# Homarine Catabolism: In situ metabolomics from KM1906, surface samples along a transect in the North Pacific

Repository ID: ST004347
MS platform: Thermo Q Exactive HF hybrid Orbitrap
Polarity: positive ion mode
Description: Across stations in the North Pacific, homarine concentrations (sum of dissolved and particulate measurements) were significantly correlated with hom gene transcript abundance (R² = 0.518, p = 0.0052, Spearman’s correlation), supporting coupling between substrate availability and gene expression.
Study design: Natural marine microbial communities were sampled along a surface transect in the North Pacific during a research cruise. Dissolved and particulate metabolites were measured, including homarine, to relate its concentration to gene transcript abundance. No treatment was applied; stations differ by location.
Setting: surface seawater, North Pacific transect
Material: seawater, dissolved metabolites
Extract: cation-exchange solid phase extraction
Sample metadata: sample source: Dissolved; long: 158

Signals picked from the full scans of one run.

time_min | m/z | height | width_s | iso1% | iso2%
11.61 | 111.092 | 1.5e5 | 21 | - | -
11.62 | 353.056 | 3.2e6 | 14 | - | -
11.62 | 397.020 | 4.1e5 | 16 | 13 | -
11.62 | 98.072 | 2.2e5 | 82 | 7 | -
11.62 | 139.123 | 1.4e5 | 126 | - | -
11.62 | 474.998 | 1.4e5 | 16 | 17 | -
11.62 | 432.029 | 1.1e5 | 14 | - | -
11.62 | 90.056 | 7.8e4 | 17 | - | -
11.65 | 141.047 | 1.3e5 | 15 | - | -
11.67 | 375.038 | 1.1e6 | 16 | 12 | -
11.67 | 354.059 | 3.8e5 | 14 | 17 | -
11.67 | 352.059 | 1.0e5 | 15 | - | -
11.70 | 64.017 | 3.1e5 | 27 | - | -
11.73 | 62.061 | 9.3e5 | 438 | - | -
11.75 | 88.076 | 3.0e5 | 68 | - | -
11.75 | 111.092 | 1.5e5 | 37 | - | -
11.75 | 60.065 | 1.3e5 | 296 | - | -
11.76 | 139.018 | 7.2e5 | 281 | - | -
11.76 | 164.067 | 2.2e5 | 278 | - | -
11.79 | 61.040 | 2.2e5 | 29 | - | -
11.82 | 75.100 | 1.7e5 | 74 | - | -
11.86 | 367.094 | 1.3e5 | 143 | - | -
11.87 | 123.041 | 3.1e5 | 175 | - | -
11.93 | 278.903 | 2.1e5 | 154 | - | -
12.00 | 97.992 | 4.1e5 | 281 | - | -
12.00 | 122.007 | 9.0e4 | 89 | - | -
12.00 | 275.928 | 7.6e4 | 77 | - | -
12.14 | 64.017 | 3.3e5 | 18 | - | -
12.14 | 148.061 | 7.6e4 | 14 | - | -
12.17 | 240.919 | 8.6e4 | 39 | - | -
12.18 | 162.929 | 1.5e5 | 82 | - | -
12.20 | 203.956 | 1.2e5 | 85 | - | -
12.20 | 96.958 | 1.1e5 | 134 | - | -
12.25 | 234.918 | 1.2e5 | 39 | - | -
12.26 | 180.045 | 1.3e5 | 274 | - | -
12.26 | 168.946 | 1.2e5 | 43 | - | -
12.33 | 146.980 | 1.2e5 | 24 | - | -
12.45 | 211.042 | 8.9e5 | 18 | - | -
12.45 | 189.060 | 1.7e5 | 19 | - | -
12.45 | 142.038 | 8.5e4 | 18 | - | -
12.47 | 372.191 | 1.7e6 | 15 | 1 | 3
12.47 | 371.187 | 2.4e5 | 14 | - | -
12.47 | 111.092 | 1.4e5 | 41 | - | -
12.47 | 393.120 | 1.1e5 | 15 | - | -
12.47 | 433.104 | 1.0e5 | 13 | - | -
12.48 | 377.146 | 3.6e6 | 16 | 1 | 2
12.48 | 376.143 | 4.9e5 | 16 | - | -
12.48 | 399.128 | 3.2e5 | 15 | - | -
12.48 | 483.111 | 1.3e5 | 14 | - | -
12.50 | 434.138 | 1.4e5 | 15 | - | -
12.51 | 64.017 | 2.7e5 | 62 | - | -
12.51 | 461.129 | 2.3e5 | 17 | - | -
12.51 | 731.303 | 1.3e5 | 12 | - | -
12.51 | 84.064 | 1.2e5 | 208 | - | -
12.59 | 521.181 | 1.1e5 | 10 | - | -
12.64 | 243.059 | 8.0e4 | 14 | - | -
12.67 | 311.057 | 7.6e4 | 10 | - | -
12.68 | 167.023 | 4.8e5 | 12 | - | -
12.68 | 189.005 | 3.4e5 | 14 | 6 | -
12.68 | 228.998 | 9.5e4 | 15 | - | -
12.70 | 112.062 | 1.5e5 | 14 | - | -
12.73 | 88.076 | 2.6e5 | 43 | - | -
12.78 | 100.076 | 2.0e5 | 189 | 6 | -
12.78 | 127.025 | 1.3e5 | 13 | - | -
12.79 | 173.031 | 4.3e5 | 14 | 4 | 5
12.79 | 216.995 | 3.7e5 | 14 | 4 | 5
12.79 | 195.013 | 1.7e5 | 14 | - | -
12.81 | 238.977 | 1.1e5 | 14 | - | -
12.92 | 98.072 | 2.1e5 | 24 | - | -
12.92 | 75.056 | 1.8e5 | 144 | - | -
12.92 | 146.980 | 1.1e5 | 230 | - | -
13.00 | 125.071 | 1.1e5 | 129 | - | -
13.01 | 202.922 | 1.8e5 | 79 | - | -
13.01 | 234.918 | 1.3e5 | 75 | - | -
13.01 | 203.956 | 1.3e5 | 82 | - | -
13.03 | 128.954 | 1.6e6 | 96 | - | -
13.05 | 62.983 | 4.2e5 | 270 | - | -
13.05 | 123.041 | 2.7e5 | 105 | - | -
13.09 | 111.092 | 1.3e5 | 13 | 10 | -
13.12 | 168.946 | 1.3e5 | 78 | - | -
13.17 | 95.050 | 1.0e5 | 164 | - | -
13.19 | 111.092 | 1.2e5 | 5 | - | -
13.19 | 300.885 | 8.0e4 | 74 | - | -
13.31 | 61.040 | 2.6e5 | 90 | - | -
13.33 | 111.092 | 1.2e5 | 8 | - | -
13.36 | 112.062 | 1.2e5 | 17 | - | -
13.49 | 64.017 | 3.0e5 | 19 | - | -
13.49 | 88.076 | 2.7e5 | 8 | - | -
13.60 | 88.076 | 2.6e5 | 43 | - | -
13.60 | 98.072 | 2.0e5 | 41 | - | -
13.60 | 144.928 | 1.5e5 | 94 | - | -
13.61 | 75.101 | 1.6e5 | 97 | - | -
13.63 | 400.888 | 1.9e5 | 96 | - | -
13.82 | 61.040 | 2.5e5 | 11 | - | -
13.85 | 98.072 | 1.6e5 | 4 | - | -
13.88 | 396.917 | 1.1e5 | 108 | - | -
14.01 | 98.072 | 2.0e5 | 12 | - | -
14.02 | 139.123 | 1.2e5 | 65 | - | -
14.04 | 61.040 | 2.8e5 | 17 | - | -
14.04 | 125.071 | 1.0e5 | 65 | - | -
